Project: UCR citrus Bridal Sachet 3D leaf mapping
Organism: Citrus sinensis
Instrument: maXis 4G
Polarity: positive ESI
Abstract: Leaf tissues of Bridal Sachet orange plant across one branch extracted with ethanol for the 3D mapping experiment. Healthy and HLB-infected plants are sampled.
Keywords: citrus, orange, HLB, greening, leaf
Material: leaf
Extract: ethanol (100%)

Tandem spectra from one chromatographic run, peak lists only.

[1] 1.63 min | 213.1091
84.955 6
144.000 7
177.044 5
177.118 5
195.123 14
202.985 4
213.111 100

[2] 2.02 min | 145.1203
105.933 7
109.099 100
110.091 7
121.965 7
122.021 10
127.107 95
145.123 6

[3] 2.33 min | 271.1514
85.027 8
156.010 4
177.010 5
205.186 6
221.034 4
229.077 3
230.931 9
231.009 7
236.875 6
245.067 5
247.084 9
248.088 5
249.085 11
251.090 10
252.106 9
253.156 7
261.105 5
271.154 100

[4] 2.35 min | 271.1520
133.029 9
145.014 8
208.143 3
215.068 8
230.146 7
244.976 9
247.066 10
253.104 5
253.218 8
253.928 6
271.152 100

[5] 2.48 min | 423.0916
101.005 3
128.034 2
185.042 3
203.033 3
214.115 3
220.034 2
224.016 4
227.057 3
229.086 2
243.236 4
249.067 2
251.016 3
270.176 2
271.042 6
282.961 2
291.015 2
306.075 4
311.936 3
315.110 3
325.039 4
331.208 2
335.024 3
337.086 4
377.453 2
379.102 14
380.104 5
396.068 2
423.093 100

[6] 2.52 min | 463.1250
116.032 7
127.035 8
184.910 8
203.968 6
207.062 9
223.026 6
228.906 6
245.089 11
284.072 8
313.053 14
314.095 9
322.048 6
327.082 8
342.071 12
343.058 15
343.100 10
377.133 8
389.055 6
391.476 7
405.952 9
410.152 6
415.264 9
420.829 7
424.886 9
445.096 8
447.809 8
450.991 12
463.129 100

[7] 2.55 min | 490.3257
90.060 9
133.080 12
136.106 8
137.081 9
177.111 34
199.992 15
221.136 9
223.153 5
233.115 13
235.155 6
246.988 7
252.850 11
304.973 15
317.922 9
335.335 13
339.130 8
364.112 12
366.930 6
373.082 5
385.153 7
404.968 10
436.904 8
450.011 6
473.290 24
474.304 16
475.295 7
477.399 7
490.326 100

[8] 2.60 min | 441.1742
96.086 9
97.996 6
133.083 6
243.036 5
258.105 10
271.048 6
276.895 6
289.058 11
293.131 6
301.131 6
337.936 9
342.937 6
347.353 6
347.995 6
371.904 4
382.426 7
386.438 6
397.188 8
398.186 6
413.455 6
423.157 14
425.049 5
439.291 7
441.176 100

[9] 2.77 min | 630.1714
85.023 14
129.054 6
147.065 10
153.017 27
154.023 4
177.052 7
195.027 3
263.051 3
281.061 3
303.087 100
304.094 12
325.073 3
331.099 7
345.101 8
377.057 7
395.072 5
431.131 5
449.146 20
450.147 5
465.139 19
466.137 5
476.116 33
477.121 5
483.112 5
503.087 3
522.094 3
611.196 4
630.171 24

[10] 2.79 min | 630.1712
85.024 16
117.030 4
129.052 14
147.063 12
153.015 27
171.026 5
177.052 19
179.030 5
195.025 8
263.056 7
265.033 4
281.062 4
303.088 100
304.097 9
331.070 5
331.101 9
359.046 7
377.055 5
395.064 6
431.129 5
449.144 20
450.148 5
465.138 34
466.148 6
476.118 34
477.117 5
611.196 8
630.173 21

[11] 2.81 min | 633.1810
103.035 3
110.027 3
129.048 5
177.053 6
221.034 3
252.837 4
253.005 3
286.019 3
286.045 5
303.090 8
304.090 7
331.075 3
332.104 5
342.046 3
359.988 3
367.247 3
377.049 9
459.103 4
476.117 17
513.901 3
521.090 3
522.080 3
587.025 4
630.121 3
630.175 9
630.679 7
631.165 18
633.185 100

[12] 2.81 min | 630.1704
85.023 13
137.051 8
153.013 17
177.055 17
181.070 8
244.061 8
289.053 8
300.063 10
301.068 10
303.089 100
304.090 17
327.166 9
328.157 8
331.102 10
351.988 8
375.046 10
393.069 9
400.059 10
408.067 9
413.128 9
427.113 8
431.131 17
449.147 23
465.141 42
476.120 10
477.119 8
502.817 8
563.201 8

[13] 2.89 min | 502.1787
103.070 8
127.032 15
137.051 9
155.084 8
193.061 8
194.072 14
212.045 10
213.056 8
231.064 8
237.032 12
290.054 13
293.085 8
296.131 8
305.080 14
319.042 8
325.113 48
326.116 8
337.109 100
338.114 10
345.102 10
355.011 9
355.120 77
356.120 12
412.941 9
429.060 8
437.110 9
456.652 11
472.174 8

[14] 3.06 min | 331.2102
133.081 2
149.058 15
160.079 4
216.982 3
222.891 3
250.083 3
251.079 3
266.912 3
282.966 3
309.131 4
329.194 41
331.213 100

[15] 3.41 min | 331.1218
107.087 10
121.108 7
140.986 7
149.058 17
151.079 5
156.035 18
162.087 8
189.009 13
191.022 11
207.065 6
208.887 8
210.184 5
216.130 9
220.046 6
243.020 4
250.099 22
261.032 10
276.959 5
279.195 9
281.952 8
283.071 10
299.118 5
305.021 5
317.079 7
325.044 9
329.123 8
331.124 100

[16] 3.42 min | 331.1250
121.098 9
149.058 7
173.018 10
219.110 12
225.056 8
228.138 11
228.996 9
240.949 5
250.095 23
251.210 14
255.041 8
263.912 7
264.904 8
267.002 10
281.140 8
283.920 8
287.910 7
293.116 10
309.663 15
320.305 6
329.217 8
331.125 100

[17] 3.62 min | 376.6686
83.045 6
174.899 9
203.785 11
221.114 5
252.062 7
252.947 8
258.116 13
268.083 7
287.929 7
292.126 7
293.090 11
297.319 6
298.106 6
298.159 6
316.115 5
338.142 5
348.195 7
350.877 6
354.655 16
355.157 6
356.157 6
356.670 6
362.674 8
376.667 100

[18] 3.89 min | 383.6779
89.065 8
161.132 6
163.108 6
180.925 6
200.162 4
231.081 7
250.103 9
252.097 15
259.110 7
263.117 8
274.911 6
283.141 7
287.143 8
293.996 4
322.976 4
326.668 9
329.187 10
334.213 7
340.016 6
349.091 5
353.683 7
360.671 9
362.885 7
366.070 5
369.662 10
374.670 12
375.175 8
383.675 100

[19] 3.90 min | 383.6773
130.065 10
136.075 4
176.090 6
211.091 6
217.095 8
219.069 8
246.070 4
260.061 5
264.104 9
270.992 8
278.889 4
279.082 7
298.128 8
309.021 4
313.130 6
327.165 9
341.172 5
354.274 7
360.661 8
363.124 7
364.165 5
369.673 6
374.668 15
375.190 10
377.039 5
383.678 100

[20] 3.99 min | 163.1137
124.944 73
125.148 42
135.062 100
148.058 42
149.064 92

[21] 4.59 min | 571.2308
157.100 5
159.110 18
167.022 6
177.124 7
178.106 5
179.132 5
195.143 6
201.127 5
206.927 6
231.055 7
243.917 5
251.107 6
306.165 5
323.180 13
332.853 5
375.449 6
390.892 6
408.929 7
501.043 7
519.845 9
524.834 5
526.506 29
526.996 8
528.503 7
533.711 5
543.913 6
569.314 7
571.229 100

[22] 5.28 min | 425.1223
82.976 3
177.007 2
252.947 2
271.096 2
292.900 1
296.015 2
315.180 1
340.004 1
345.021 2
346.925 2
369.904 1
379.871 3
381.071 2
393.065 3
394.984 2
395.077 29
395.161 2
395.970 2
396.081 6
397.088 2
398.349 1
398.674 1
405.994 2
410.094 4
411.107 1
412.094 3
423.224 2
425.125 100

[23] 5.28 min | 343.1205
129.068 3
150.030 3
153.011 3
181.009 5
199.024 6
219.123 3
243.098 4
253.086 6
267.072 10
269.061 3
281.081 11
282.052 4
282.088 9
284.071 4
284.985 3
285.078 13
297.077 8
298.079 3
299.089 12
309.076 9
310.080 7
311.068 5
311.097 5
313.074 28
314.070 4
327.090 11
328.094 22
343.120 100

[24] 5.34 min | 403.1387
183.031 9
215.015 16
220.884 14
233.033 10
245.009 11
259.070 5
271.058 10
273.068 10
287.074 7
327.092 11
329.029 6
338.300 6
343.122 21
345.095 11
347.080 11
354.126 8
354.941 7
360.925 7
373.057 8
373.089 68
374.090 6
375.105 7
382.970 8
388.123 7
403.144 100

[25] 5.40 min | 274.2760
88.068 34
161.013 10
176.936 9
210.000 9
215.959 11
229.989 10
230.252 12
256.259 11
261.937 15
265.131 5
274.279 100

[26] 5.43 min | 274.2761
99.972 7
195.017 6
256.261 10
274.277 100

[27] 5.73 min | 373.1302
147.035 4
179.028 3
183.029 5
184.029 4
187.994 4
211.028 4
254.997 3
266.098 4
269.080 6
270.054 4
271.053 6
288.992 3
295.919 3
298.081 4
299.003 5
299.051 7
302.962 4
308.919 4
312.060 4
315.045 4
325.080 4
325.947 3
328.073 3
343.087 51
344.087 9
358.092 9
358.116 11
373.132 100

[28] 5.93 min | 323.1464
194.935 9
260.101 6
266.976 13
323.142 100

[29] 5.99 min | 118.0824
117.011 14
118.083 100

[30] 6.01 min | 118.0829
118.083 100

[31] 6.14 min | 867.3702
87.041 7
342.884 4
360.022 3
368.902 4
411.820 4
421.473 6
437.183 4
438.030 5
449.351 4
453.169 100
454.169 16
455.174 12
456.172 8
481.416 7
551.051 4
676.699 4
694.008 5
696.066 6
721.100 4
721.448 3
760.624 6
792.829 4
807.183 6
815.445 4

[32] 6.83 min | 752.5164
89.063 4
102.064 6
131.073 5
133.082 23
177.108 18
193.116 4
209.093 5
219.056 5
234.192 4
265.166 5
266.174 5
277.215 7
359.214 5
429.790 5
434.860 5
474.285 6
520.872 5
597.767 5
621.032 10
625.412 4
633.850 8
641.923 5
647.476 6
648.987 5
735.483 16
736.512 9
737.417 4
752.519 100

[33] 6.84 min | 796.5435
82.942 9
90.973 8
120.983 9
131.067 9
133.081 29
168.109 13
175.087 13
191.107 8
209.117 12
253.143 12
278.192 7
281.972 7
333.161 12
353.219 9
421.226 8
432.914 8
498.072 9
503.043 10
588.225 10
596.785 11
642.250 12
644.084 13
652.417 11
667.385 10
681.104 12
757.592 10
780.511 23
796.542 100

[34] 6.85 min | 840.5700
87.040 6
89.055 43
131.069 7
133.084 13
159.118 5
217.132 6
221.113 7
233.192 5
280.167 5
305.248 7
347.116 6
385.042 6
435.222 6
466.796 5
490.821 11
611.315 7
629.431 8
681.227 7
691.277 6
698.093 6
710.922 7
749.135 6
761.502 11
823.544 18
824.552 7
825.494 6
836.315 7
840.580 100

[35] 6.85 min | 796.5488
89.053 68
133.086 91
179.133 49
191.104 42
212.122 38
246.107 36
277.213 100
288.156 42
309.192 43
353.225 38
407.940 42
477.831 62
497.348 40
505.799 45
569.041 60
585.756 36
597.332 42
614.790 43
617.058 43
629.400 38
662.802 43
667.151 42
676.473 64
722.564 51
757.058 51
779.514 100
780.517 62
780.733 51

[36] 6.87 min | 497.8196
87.042 46
89.055 100
133.084 81
144.075 24
155.101 34
166.088 46
177.110 71
199.127 36
210.116 32
221.137 54
221.172 22
232.128 40
243.148 34
254.138 36
255.145 25
265.169 40
276.170 30
295.694 25
327.207 51
337.224 50
348.221 65
388.252 24
393.210 43
486.825 49
487.332 25
489.312 22
489.793 25
495.265 24

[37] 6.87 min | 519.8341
89.054 100
131.069 16
133.083 60
155.101 12
177.109 90
188.100 21
221.135 40
232.132 22
243.120 15
243.151 32
254.140 27
261.129 12
276.156 29
283.181 16
293.202 17
295.698 14
320.181 12
327.188 14
348.236 22
349.181 16
353.215 13
371.230 22
397.243 12
457.806 14
459.274 18
481.269 13
511.316 23
511.822 17

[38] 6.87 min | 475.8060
89.057 85
133.084 100
151.091 28
175.092 33
188.106 71
199.119 32
210.120 74
221.138 54
239.152 61
243.152 27
254.127 25
254.158 29
292.160 28
304.696 41
323.997 25
345.742 36
349.191 39
371.236 30
372.236 36
391.199 27
393.208 26
411.200 28
438.226 27
451.233 43
456.296 49
456.794 33
467.292 39
467.791 43

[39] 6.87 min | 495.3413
87.040 14
89.056 38
119.047 18
124.079 16
133.084 29
166.087 24
177.111 33
188.099 36
210.114 28
221.138 28
283.172 14
293.702 15
295.696 33
344.179 14
348.223 27
348.739 19
373.935 14
421.217 17
437.237 59
481.260 25
485.302 19
486.832 27
487.860 19
489.300 29
489.810 36
492.311 15
493.315 100
495.348 24

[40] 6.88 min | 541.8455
87.037 22
89.056 100
133.082 99
144.076 31
175.092 22
177.114 94
188.103 40
199.129 67
210.115 30
219.130 19
221.137 70
232.127 50
233.195 24
254.140 33
259.206 19
276.154 27
320.185 42
370.237 20
371.222 22
437.237 33
451.497 24
459.286 24
525.293 36
530.855 42
533.331 39
534.326 21
539.362 20
541.842 45

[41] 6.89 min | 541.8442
87.043 20
89.054 100
133.084 60
155.098 17
166.089 27
177.111 75
188.111 16
191.101 20
199.126 43
210.115 44
232.131 48
254.143 39
265.169 30
274.172 18
298.164 17
305.155 26
337.227 17
349.189 27
392.751 21
476.316 19
522.346 15
525.288 29
530.846 18
531.349 30
533.328 50
533.833 25
534.345 29
541.845 16

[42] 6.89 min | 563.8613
87.040 24
89.054 50
133.082 100
173.088 22
175.098 35
177.112 90
188.100 28
199.125 38
221.134 58
232.129 22
243.154 45
254.145 35
276.158 41
283.176 24
298.674 20
317.707 21
320.171 22
348.223 22
392.747 21
393.215 47
415.257 28
459.283 23
481.273 33
525.294 21
553.361 24
555.341 36
555.848 35
563.854 40

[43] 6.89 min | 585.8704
89.054 65
133.082 84
144.076 35
147.081 58
155.095 32
166.091 30
177.114 100
199.129 30
199.145 28
216.104 32
232.131 41
243.148 56
254.146 48
260.167 25
265.169 34
295.696 57
347.258 29
348.720 28
398.772 31
437.238 27
569.301 49
570.312 31
575.375 24
577.360 30
577.861 40
583.370 28
583.900 54
585.865 29

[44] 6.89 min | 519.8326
89.056 44
102.062 37
133.080 53
134.086 46
155.100 42
163.002 31
166.093 24
175.098 55
177.115 100
191.110 43
210.115 57
219.084 32
221.134 44
233.137 32
254.142 38
265.168 53
274.176 25
303.228 36
309.189 26
341.203 33
345.752 30
359.255 26
415.257 32
452.220 26
476.316 28
481.265 27
503.311 35
511.330 52

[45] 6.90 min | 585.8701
87.030 15
113.132 16
133.084 100
164.042 14
164.096 28
177.112 32
188.104 19
210.116 44
221.138 41
230.166 15
250.161 21
254.148 24
276.157 20
280.718 25
293.001 19
327.200 22
359.239 16
393.199 16
402.791 14
490.425 15
495.251 17
574.893 27
575.376 28
577.363 20
577.389 26
577.866 20
583.897 20
585.870 52

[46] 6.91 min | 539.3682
93.066 8
124.076 10
133.086 10
150.967 8
155.097 9
177.112 9
188.104 26
243.119 11
263.155 11
278.224 9
305.163 11
310.945 8
312.851 8
323.186 8
324.782 8
326.189 10
337.241 10
426.374 10
432.336 11
475.239 9
488.733 8
490.923 8
492.322 10
498.481 10
498.514 18
511.657 8
537.338 100
537.469 8

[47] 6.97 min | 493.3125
175.095 7
193.120 7
226.922 9
253.145 8
315.717 9
328.898 9
342.907 8
346.902 4
354.898 8
356.908 11
380.954 6
385.779 6
394.921 9
405.696 11
419.928 8
440.845 9
442.193 8
444.798 7
464.878 6
473.341 8
491.271 7
493.316 100

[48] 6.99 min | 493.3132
113.130 15
138.904 11
204.919 13
210.155 9
215.092 10
221.138 14
276.857 16
277.211 8
278.219 9
288.934 9
304.907 10
318.875 11
319.230 9
320.852 9
328.926 6
330.841 10
360.215 16
397.880 15
404.889 8
409.360 14
431.262 8
435.031 9
448.915 10
451.350 12
477.297 12
489.741 8
493.318 100

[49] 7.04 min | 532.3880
133.083 10
149.093 11
165.091 27
177.049 9
179.145 13
186.127 9
195.124 13
235.137 11
284.186 9
288.929 9
319.939 9
322.266 10
340.865 14
358.954 10
371.206 12
377.058 9
380.445 10
403.240 22
417.028 12
443.905 9
446.992 13
451.138 14
455.022 12
492.525 12
515.368 38
516.364 33
520.263 11
532.395 100

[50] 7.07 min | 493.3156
89.055 5
149.940 4
171.053 6
172.985 5
228.932 9
267.014 5
278.888 7
289.855 6
292.929 7
306.939 7
326.904 7
327.693 6
365.212 5
391.843 6
402.893 7
407.979 10
419.896 6
439.039 6
441.069 6
447.719 8
477.308 4
483.741 8
486.827 5
487.341 11
490.300 6
491.040 6
491.789 8
493.315 100

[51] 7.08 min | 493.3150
88.043 7
142.945 11
166.092 14
168.920 8
238.151 6
267.958 6
274.176 11
276.157 9
349.180 5
357.017 6
366.926 11
415.176 9
415.828 8
419.244 6
433.223 11
439.747 9
446.675 6
458.882 6
459.013 7
467.300 6
468.810 6
471.221 6
474.303 7
477.301 6
480.506 7
489.309 10
490.370 6
493.315 100
